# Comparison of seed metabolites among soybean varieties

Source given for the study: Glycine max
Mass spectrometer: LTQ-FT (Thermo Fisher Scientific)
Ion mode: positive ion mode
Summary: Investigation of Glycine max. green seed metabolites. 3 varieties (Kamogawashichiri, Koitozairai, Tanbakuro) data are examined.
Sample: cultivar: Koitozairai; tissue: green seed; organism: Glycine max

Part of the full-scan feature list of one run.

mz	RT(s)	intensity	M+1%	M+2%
810.386	1349	1.4e3	-	-
784.352	1351	6.2e3	-	-
609.255	1351	4.0e3	-	-
773.560	1351	2.4e3	-	-
810.371	1351	2.1e3	-	-
1123.585	1351	1.8e3	-	-
1119.819	1351	1.3e3	-	-
980.727	1351	1.1e3	-	-
784.577	1351	1.1e3	-	-
1139.654	1354	6.2e3	57	-
810.440	1354	1.9e3	-	-
1118.643	1354	1.7e3	-	-
609.243	1354	1.5e3	-	-
1124.711	1354	1.3e3	-	-
1102.788	1354	1.2e3	-	-
784.797	1354	1.0e3	-	-
966.434	1357	7.0e3	-	-
785.154	1357	5.2e3	-	-
1107.560	1357	4.4e3	-	-
772.947	1357	4.3e3	-	-
811.920	1357	2.7e3	-	-
1118.777	1357	2.6e3	-	-
596.160	1359	5.1e3	-	-
980.188	1359	4.9e3	-	-
1119.558	1359	2.5e3	-	-
540.613	1359	1.6e3	-	-
773.309	1359	1.0e3	-	-
235.187	1359	9.6e2	-	-
1119.690	1362	2.3e3	-	-
377.042	1362	2.1e3	-	-
579.112	1362	1.9e3	-	-
775.741	1365	3.3e3	-	-
1079.368	1367	4.3e3	-	-
531.244	1367	3.9e3	-	-
433.111	1367	3.8e3	-	-
412.218	1367	2.9e3	-	-
656.232	1367	2.0e3	-	-
980.410	1367	1.8e3	-	-
328.084	1367	1.6e3	-	-
621.171	1367	1.5e3	-	-
